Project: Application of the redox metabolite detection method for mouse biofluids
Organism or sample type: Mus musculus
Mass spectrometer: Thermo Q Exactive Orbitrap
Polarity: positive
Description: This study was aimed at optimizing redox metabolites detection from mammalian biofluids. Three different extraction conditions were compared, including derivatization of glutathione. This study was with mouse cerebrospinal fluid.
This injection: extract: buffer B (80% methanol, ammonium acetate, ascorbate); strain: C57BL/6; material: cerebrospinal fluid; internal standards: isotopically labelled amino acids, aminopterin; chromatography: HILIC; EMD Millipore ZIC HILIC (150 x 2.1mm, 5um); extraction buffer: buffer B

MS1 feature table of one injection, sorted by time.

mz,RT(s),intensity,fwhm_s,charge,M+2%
453.343,144,6.2e4,8,-,-
265.139,144,5.6e4,6,-,-
158.117,144,4.1e4,39,-,-
378.357,144,3.4e4,9,-,-
362.253,146,7.8e4,8,-,-
243.097,146,7.1e4,35,-,-
187.071,146,6.8e4,8,-,-
212.055,146,6.2e4,12,-,-
287.087,146,5.2e4,8,-,-
72.081,146,5.0e4,91,-,-
238.063,146,4.8e4,18,-,-
228.050,146,4.5e4,35,-,-
200.055,146,4.2e4,24,-,-
217.082,146,3.7e4,15,-,-
248.112,146,3.6e4,20,-,-
233.174,146,3.5e4,38,-,-
601.522,146,3.4e4,24,-,-
99.055,146,3.1e4,18,-,-
169.061,147,7.4e4,11,-,-
309.253,147,6.4e4,24,-,-
287.039,147,6.3e4,6,-,-
117.102,147,6.0e4,223,-,-
221.065,147,5.1e4,15,-,-
278.087,147,5.1e4,21,-,-
288.107,147,5.0e4,8,-,-
240.142,147,5.0e4,15,-,-
366.102,147,4.2e4,20,-,-
259.092,147,4.1e4,17,-,-
258.097,147,4.0e4,8,-,-
283.092,147,3.8e4,11,-,-
285.200,147,3.1e4,8,-,-
143.034,149,4.6e4,6,-,-
190.071,149,4.6e4,33,-,-
244.932,149,3.2e4,24,-,-
125.096,149,3.1e4,14,-,-
252.122,150,3.5e4,18,-,-
295.120,152,5.8e4,15,-,-
141.055,152,4.5e4,8,-,-
197.054,153,8.0e4,15,-,-
236.076,153,7.2e4,24,-,-
295.237,153,6.5e4,14,-,-
176.092,153,6.0e4,9,-,-
244.091,153,5.5e4,14,-,-
331.113,153,4.7e4,14,-,-
151.031,153,3.8e4,9,-,-
320.134,153,3.5e4,8,-,-
269.086,153,3.3e4,9,-,-
234.917,153,3.2e4,11,-,-
186.196,153,3.1e4,47,-,-
193.170,153,3.0e4,8,-,-
685.201,153,2.6e4,9,-,-
227.139,155,3.6e4,14,-,-
251.046,155,2.8e4,11,-,-
177.112,156,6.9e4,17,-,-
222.068,156,6.2e4,27,-,-
174.112,156,3.6e4,15,-,-
280.104,156,3.4e4,17,-,-
141.102,158,3.5e4,15,-,-
143.040,158,3.4e4,74,-,-
222.109,158,3.1e4,11,-,-
198.076,159,5.5e4,20,-,-
237.105,159,5.3e4,36,-,-
198.087,159,4.6e4,14,-,-
148.077,159,4.1e4,9,-,-
287.221,159,3.0e4,21,-,-
275.258,159,3.0e4,41,-,-
198.052,161,6.1e4,9,-,-
167.081,161,5.5e4,15,-,-
254.115,161,5.0e4,12,-,-
124.076,161,4.2e4,9,-,-
272.995,161,3.8e4,8,-,-
334.337,161,3.4e4,17,-,-
173.153,161,3.0e4,29,-,-
277.055,162,7.2e4,17,-,-
259.044,162,5.6e4,18,-,-
740.673,162,3.5e4,9,-,-
227.018,162,3.5e4,11,-,-
376.123,162,2.9e4,8,-,-
370.431,162,2.5e4,15,-,-
240.050,164,7.3e4,17,-,-
354.123,164,2.9e4,17,-,-
269.026,165,4.4e4,11,-,-
289.273,165,4.3e4,204,-,-
184.060,165,4.0e4,65,-,-
242.284,165,2.9e4,15,-,-
247.044,167,8.0e4,14,-,-
249.060,167,7.5e4,14,-,-
294.117,167,6.6e4,11,-,-
271.042,167,6.4e4,15,-,-
245.005,167,5.9e4,14,-,-
138.091,167,5.4e4,41,-,-
340.123,167,5.2e4,39,-,-
225.050,167,5.0e4,29,-,-
273.071,167,4.4e4,21,-,-
261.108,167,4.4e4,23,-,-
320.097,167,4.2e4,14,-,-
197.092,167,4.2e4,21,-,-
862.782,167,4.0e4,51,-,-
202.071,167,4.0e4,9,-,-
234.060,167,3.9e4,12,-,-
